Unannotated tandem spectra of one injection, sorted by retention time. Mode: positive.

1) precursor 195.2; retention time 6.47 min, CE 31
# m/e,int
133.1,0.16
149.1,0.23
150.1,0.18
151.1,0.30
152.1,0.15
154.1,0.21
162.0,0.30
163.0,0.71
164.0,1.00
166.0,0.20
167.1,0.34
176.2,0.26
177.1,0.59
178.1,0.45

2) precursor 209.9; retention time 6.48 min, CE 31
# m/e,int
139.2,0.04
163.0,0.06
164.0,0.07
167.1,0.04
177.9,1.00
191.0,0.03

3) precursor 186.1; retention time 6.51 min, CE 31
# m/e,int
110.0,0.80
123.1,0.22
126.1,0.12
139.1,0.20
140.1,0.16
141.0,0.13
143.1,0.23
151.1,0.12
153.9,0.25
157.1,0.22
167.0,0.94
168.3,0.68
169.1,1.00
170.0,0.69

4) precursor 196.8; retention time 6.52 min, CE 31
# m/e,int
164.1,1.00

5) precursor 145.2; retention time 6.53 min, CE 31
# m/e,int
85.1,0.13
98.3,0.03
99.2,0.26
127.0,1.00

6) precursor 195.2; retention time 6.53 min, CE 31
# m/e,int
133.1,0.14
148.1,0.11
149.1,0.24
150.0,0.13
151.0,0.35
152.2,0.21
161.9,0.70
163.0,1.00
164.1,0.17
166.1,0.19
167.1,0.30
176.1,0.34
177.1,0.59
178.1,0.26

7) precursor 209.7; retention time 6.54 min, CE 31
# m/e,int
139.1,0.10
163.0,0.21
164.0,0.07
167.1,0.09
177.9,1.00
180.0,0.04
182.0,0.04
191.0,0.07
192.1,0.04

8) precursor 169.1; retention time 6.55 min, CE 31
# m/e,int
107.1,0.06
109.1,0.04
123.1,0.14
137.1,0.22
141.1,0.25
150.3,0.15
151.1,1.00
152.1,0.04

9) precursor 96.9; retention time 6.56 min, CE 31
# m/e,int
55.1,0.22
69.1,0.49
79.1,1.00
97.0,0.08

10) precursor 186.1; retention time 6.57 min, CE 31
# m/e,int
110.1,0.60
111.1,0.10
120.1,0.12
123.2,0.23
139.1,0.25
140.2,0.12
143.0,0.19
151.2,0.15
154.0,0.11
157.1,0.22
167.0,1.00
168.3,0.56
169.1,0.97
170.0,0.63

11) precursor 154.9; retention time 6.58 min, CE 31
# m/e,int
109.1,0.04
123.0,1.00
127.1,0.07
137.1,0.08
141.0,0.05

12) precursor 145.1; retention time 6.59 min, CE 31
# m/e,int
85.1,0.12
99.1,0.30
127.0,1.00

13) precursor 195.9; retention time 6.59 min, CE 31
# m/e,int
164.0,1.00

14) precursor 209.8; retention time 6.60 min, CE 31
# m/e,int
139.1,0.05
163.1,0.08
164.0,0.06
167.2,0.04
177.9,1.00
191.1,0.03

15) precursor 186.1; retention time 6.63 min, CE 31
# m/e,int
110.2,0.36
111.2,0.06
123.2,0.20
139.1,0.12
140.1,0.10
143.0,0.11
151.0,0.16
153.0,0.09
154.0,0.06
157.0,0.18
167.1,0.73
168.2,0.35
169.0,1.00
170.1,0.53

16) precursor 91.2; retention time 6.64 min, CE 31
# m/e,int
59.1,0.23
73.0,1.00
74.1,0.06

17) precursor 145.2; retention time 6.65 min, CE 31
# m/e,int
85.2,0.13
99.1,0.28
127.0,1.00

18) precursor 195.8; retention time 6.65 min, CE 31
# m/e,int
164.0,1.00

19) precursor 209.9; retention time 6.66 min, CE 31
# m/e,int
139.1,0.03
163.1,0.06
164.1,0.06
177.9,1.00

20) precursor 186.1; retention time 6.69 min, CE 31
# m/e,int
95.1,0.08
104.0,0.11
110.1,0.52
120.1,0.12
123.1,0.26
139.1,0.15
142.9,0.24
151.1,0.13
153.0,0.09
157.0,0.18
167.1,0.92
168.2,0.47
169.0,0.99
170.1,1.00

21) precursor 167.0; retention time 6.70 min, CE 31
# m/e,int
107.2,0.09
109.2,0.06
120.1,0.51
121.2,0.40
123.2,0.11
124.2,0.06
125.2,0.08
134.1,0.12
135.0,1.00
138.1,0.14
139.1,0.24
148.0,0.08
149.0,0.63
150.2,0.05

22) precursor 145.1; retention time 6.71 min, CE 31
# m/e,int
85.1,0.15
98.3,0.04
99.1,0.27
127.0,1.00

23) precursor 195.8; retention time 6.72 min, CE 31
# m/e,int
163.9,1.00

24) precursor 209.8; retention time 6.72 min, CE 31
# m/e,int
139.1,0.04
163.0,0.07
164.0,0.06
167.1,0.04
177.9,1.00
192.1,0.03

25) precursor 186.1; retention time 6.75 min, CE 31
# m/e,int
95.1,0.09
104.1,0.09
110.1,0.43
120.1,0.09
123.1,0.26
139.1,0.17
143.0,0.17
151.1,0.14
153.1,0.08
157.1,0.13
167.1,0.87
168.2,0.43
169.0,1.00
170.0,0.86

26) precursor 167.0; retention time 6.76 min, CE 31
# m/e,int
107.1,0.12
120.1,0.63
121.1,0.54
123.1,0.17
124.1,0.08
125.2,0.11
134.1,0.14
135.0,1.00
136.0,0.06
138.1,0.17
139.1,0.30
148.1,0.14
149.1,0.92
150.2,0.08

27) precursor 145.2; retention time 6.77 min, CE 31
# m/e,int
85.1,0.13
98.3,0.04
99.1,0.27
102.1,0.03
127.0,1.00

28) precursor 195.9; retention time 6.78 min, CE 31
# m/e,int
163.9,1.00
178.0,0.03

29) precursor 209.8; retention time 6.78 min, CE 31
# m/e,int
139.1,0.04
163.1,0.08
164.0,0.06
167.1,0.05
177.9,1.00
192.1,0.03

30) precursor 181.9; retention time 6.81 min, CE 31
# m/e,int
133.2,0.47
134.2,1.00
135.1,0.43
136.1,0.06
149.0,0.49
150.0,0.04
153.1,0.03
154.2,0.06
162.0,0.04
163.1,0.09
164.0,0.11

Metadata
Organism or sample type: Rattus norvegicus
Acquired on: Thermo Q Exactive Orbitrap
Study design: Study of cerebral metabolite pools in rat brain after acute cocaine injection and after withdrawal following repeated cocaine, compared with controls.
Method: positive mode, reversed phase C18-PFP
Material: brain tissue
Sample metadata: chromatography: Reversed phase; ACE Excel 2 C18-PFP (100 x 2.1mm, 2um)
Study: Cocaine administration and withdrawal
